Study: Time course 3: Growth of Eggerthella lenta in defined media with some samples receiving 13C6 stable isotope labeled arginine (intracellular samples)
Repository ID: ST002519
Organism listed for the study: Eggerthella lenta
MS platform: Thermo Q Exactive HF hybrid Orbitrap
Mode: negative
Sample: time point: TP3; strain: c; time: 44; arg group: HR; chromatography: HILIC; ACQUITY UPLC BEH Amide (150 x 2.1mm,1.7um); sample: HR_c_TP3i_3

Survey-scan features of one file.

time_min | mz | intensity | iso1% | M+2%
2.83 | 106.017 | 1.9e4 | - | -
2.83 | 152.001 | 1.8e4 | - | -
2.83 | 60.014 | 1.8e4 | - | -
2.83 | 131.019 | 1.7e4 | - | -
2.83 | 137.991 | 1.4e4 | - | -
2.83 | 157.051 | 1.3e4 | - | -
2.85 | 249.021 | 4.5e4 | - | -
2.85 | 113.009 | 3.2e4 | - | -
2.85 | 133.992 | 2.3e4 | - | -
2.85 | 130.017 | 2.0e4 | - | -
2.85 | 219.010 | 2.0e4 | - | -
2.85 | 112.981 | 1.6e4 | - | -
2.85 | 212.063 | 1.4e4 | - | -
2.85 | 233.009 | 1.3e4 | - | -
2.86 | 160.936 | 1.1e5 | - | -
2.86 | 130.051 | 9.8e4 | - | -
2.86 | 196.008 | 3.7e4 | - | -
2.86 | 299.829 | 1.6e4 | - | -
2.86 | 174.024 | 1.6e4 | - | -
2.86 | 160.011 | 1.5e4 | - | -
2.86 | 100.953 | 1.5e4 | - | -
2.86 | 164.984 | 1.5e4 | - | -
2.86 | 175.021 | 1.5e4 | - | -
2.86 | 203.016 | 1.4e4 | - | -
2.86 | 222.026 | 1.3e4 | - | -
2.87 | 203.021 | 8.5e4 | - | -
2.87 | 138.988 | 4.3e4 | - | -
2.87 | 263.853 | 3.3e4 | - | -
2.87 | 159.939 | 3.3e4 | - | -
2.87 | 103.025 | 2.3e4 | - | -
2.87 | 150.026 | 2.3e4 | - | -
2.87 | 151.020 | 1.9e4 | - | -
2.87 | 157.016 | 1.5e4 | - | -
2.87 | 195.027 | 1.5e4 | - | -
2.87 | 118.030 | 1.3e4 | - | -
2.89 | 204.943 | 1.7e4 | - | -
2.89 | 218.014 | 1.2e4 | - | -
2.89 | 190.937 | 1.1e4 | - | -
2.90 | 113.007 | 3.4e4 | - | -
2.90 | 212.131 | 2.2e4 | - | -
2.90 | 146.971 | 2.0e4 | - | -
2.91 | 88.009 | 7.5e4 | - | -
2.91 | 140.986 | 5.6e4 | - | -
2.91 | 150.023 | 1.4e4 | - | -
2.91 | 184.993 | 1.2e4 | - | -
2.92 | 84.009 | 3.0e4 | - | -
2.92 | 207.010 | 1.4e4 | - | -
2.92 | 178.051 | 1.4e4 | - | -
2.94 | 90.987 | 4.8e4 | - | -
2.94 | 146.941 | 1.8e4 | - | -
2.94 | 273.882 | 1.3e4 | - | -
2.95 | 118.927 | 1.8e4 | - | -
2.96 | 112.988 | 3.4e4 | - | -
2.96 | 115.923 | 1.3e4 | - | -
2.99 | 117.000 | 1.4e4 | - | -
2.99 | 200.859 | 1.3e4 | - | -
3.03 | 212.017 | 2.3e4 | - | -
3.04 | 205.840 | 3.9e4 | - | -
3.04 | 100.953 | 1.4e4 | - | -
3.04 | 136.991 | 1.3e4 | - | -
3.05 | 201.983 | 1.9e4 | - | -
3.05 | 146.908 | 1.2e4 | - | -
3.08 | 132.016 | 5.9e4 | - | -
3.08 | 190.055 | 3.2e4 | - | -
3.09 | 301.826 | 1.5e4 | - | -
3.09 | 186.114 | 1.2e4 | - | -
3.11 | 190.939 | 1.3e4 | - | -
3.14 | 148.062 | 1.7e4 | - | -
3.19 | 191.056 | 2.1e4 | - | -
3.20 | 130.051 | 9.7e4 | - | -
3.20 | 212.020 | 2.2e4 | - | -
3.20 | 100.953 | 1.5e4 | - | -
3.20 | 270.943 | 1.2e4 | - | -
3.20 | 150.934 | 1.1e4 | - | -
3.22 | 116.072 | 7.4e4 | - | -
3.22 | 112.988 | 3.3e4 | - | -
3.22 | 126.881 | 1.8e4 | - | -
3.22 | 146.941 | 1.5e4 | - | -
3.22 | 342.853 | 1.2e4 | - | -
3.23 | 112.964 | 3.2e4 | - | -
3.23 | 113.009 | 2.7e4 | - | -
3.23 | 190.882 | 2.0e4 | - | -
3.23 | 112.990 | 1.8e4 | - | -
3.23 | 241.914 | 1.7e4 | - | -
3.23 | 248.887 | 1.4e4 | - | -
3.23 | 115.899 | 1.3e4 | - | -
3.23 | 100.953 | 1.3e4 | - | -
3.23 | 136.895 | 1.3e4 | - | -
3.23 | 220.873 | 1.2e4 | - | -
3.23 | 390.838 | 1.1e4 | - | -
3.23 | 339.200 | 1.1e4 | - | -
3.23 | 356.830 | 1.1e4 | - | -
3.24 | 231.870 | 1.5e4 | - | -
3.24 | 100.926 | 1.4e4 | - | -
3.24 | 403.832 | 1.2e4 | - | -
3.24 | 146.972 | 1.2e4 | - | -
3.25 | 163.897 | 7.6e4 | - | -
3.27 | 111.020 | 1.1e5 | - | -
3.27 | 130.051 | 9.8e4 | - | -
3.28 | 260.916 | 1.4e4 | - | -
3.29 | 61.990 | 1.2e4 | - | -
3.33 | 90.988 | 4.8e4 | - | -
3.33 | 218.104 | 4.1e4 | - | -
3.33 | 190.879 | 2.3e4 | - | -
3.33 | 212.018 | 2.3e4 | - | -
3.33 | 231.866 | 2.0e4 | - | -
3.33 | 146.907 | 1.6e4 | - | -
3.33 | 100.953 | 1.6e4 | - | -
3.33 | 115.898 | 1.5e4 | - | -
3.33 | 183.898 | 1.2e4 | - | -
3.33 | 143.035 | 1.2e4 | - | -
3.33 | 116.905 | 1.1e4 | - | -
3.34 | 140.986 | 5.3e4 | - | -
3.34 | 118.927 | 1.9e4 | - | -
3.34 | 173.040 | 1.1e4 | - | -
3.36 | 61.989 | 2.9e4 | - | -
3.36 | 155.874 | 1.1e4 | - | -
3.37 | 171.043 | 3.4e4 | - | -
3.37 | 417.855 | 1.7e4 | - | -
3.37 | 238.858 | 1.3e4 | - | -
3.37 | 246.928 | 1.1e4 | - | -
3.38 | 190.980 | 1.4e4 | - | -
3.39 | 135.011 | 1.2e5 | - | -
3.42 | 91.019 | 4.6e4 | - | -
3.43 | 93.046 | 4.3e4 | - | -
3.43 | 146.971 | 1.7e4 | - | -
3.43 | 145.070 | 1.1e4 | - | -
3.44 | 112.988 | 3.1e4 | - | -
3.46 | 133.051 | 4.8e4 | - | -
3.46 | 134.014 | 2.7e4 | - | -
3.46 | 173.046 | 1.4e4 | - | -
3.46 | 277.877 | 1.3e4 | - | -
3.46 | 212.063 | 1.3e4 | - | -
3.46 | 231.918 | 1.2e4 | - | -
3.48 | 180.919 | 1.4e4 | - | -
3.48 | 101.981 | 1.3e4 | - | -
3.48 | 302.899 | 1.3e4 | - | -
3.48 | 187.929 | 1.2e4 | - | -
3.49 | 190.979 | 2.0e4 | - | -
3.49 | 112.040 | 1.1e4 | - | -
3.49 | 269.845 | 1.1e4 | - | -
3.52 | 100.953 | 1.2e4 | - | -
3.55 | 177.903 | 2.6e4 | - | -
3.56 | 140.986 | 5.0e4 | - | -
3.56 | 223.909 | 1.9e4 | - | -
3.56 | 146.971 | 1.7e4 | - | -
3.56 | 212.087 | 1.2e4 | - | -
3.57 | 91.020 | 4.9e4 | - | -
3.57 | 212.132 | 2.1e4 | - | -
3.57 | 112.981 | 1.4e4 | - | -
3.57 | 352.881 | 1.2e4 | - | -
3.58 | 229.901 | 1.9e4 | - | -
3.58 | 206.922 | 1.2e4 | - | -
3.59 | 213.880 | 2.2e4 | - | -
3.59 | 267.875 | 1.2e4 | - | -
3.61 | 212.021 | 1.8e4 | - | -
3.61 | 190.882 | 1.7e4 | - | -
3.62 | 91.007 | 2.2e4 | - | -
3.66 | 115.943 | 1.5e4 | - | -
3.66 | 192.911 | 1.2e4 | - | -
3.67 | 229.039 | 1.4e4 | - | -
3.67 | 200.859 | 1.2e4 | - | -
3.69 | 100.953 | 1.5e4 | - | -
3.69 | 321.904 | 1.4e4 | - | -
3.69 | 264.948 | 1.4e4 | - | -
3.69 | 212.937 | 1.3e4 | - | -
3.70 | 91.020 | 4.3e4 | - | -
3.70 | 128.010 | 3.3e4 | - | -
3.72 | 113.009 | 2.7e4 | - | -
3.72 | 146.971 | 1.3e4 | - | -
3.74 | 140.986 | 5.4e4 | - | -
3.74 | 112.981 | 1.3e4 | - | -
3.75 | 161.026 | 2.3e4 | - | -
3.75 | 223.873 | 1.2e4 | - | -
3.76 | 73.030 | 8.3e4 | - | -
3.76 | 282.841 | 5.1e4 | - | -
3.76 | 112.988 | 3.6e4 | - | -
3.76 | 199.805 | 3.3e4 | - | -
3.76 | 112.963 | 3.2e4 | - | -
3.76 | 185.007 | 2.7e4 | - | -
3.76 | 245.948 | 2.0e4 | - | -
3.76 | 153.869 | 2.0e4 | - | -
3.76 | 218.944 | 1.8e4 | - | -
3.76 | 112.990 | 1.6e4 | - | -
3.76 | 146.941 | 1.3e4 | - | -
3.76 | 364.874 | 1.1e4 | - | -
3.77 | 206.915 | 6.2e4 | - | -
3.77 | 201.997 | 5.7e4 | - | -
3.77 | 241.885 | 4.2e4 | - | -
3.77 | 284.838 | 3.5e4 | - | -
3.77 | 235.919 | 3.2e4 | - | -
3.77 | 243.881 | 2.6e4 | - | -
3.77 | 208.912 | 2.0e4 | - | -
3.77 | 231.865 | 1.6e4 | - | -
3.77 | 379.865 | 1.5e4 | - | -
3.77 | 115.898 | 1.5e4 | - | -
3.77 | 304.862 | 1.2e4 | - | -
3.77 | 174.978 | 1.1e4 | - | -
3.77 | 235.933 | 1.1e4 | - | -
3.79 | 216.944 | 1.2e5 | - | -
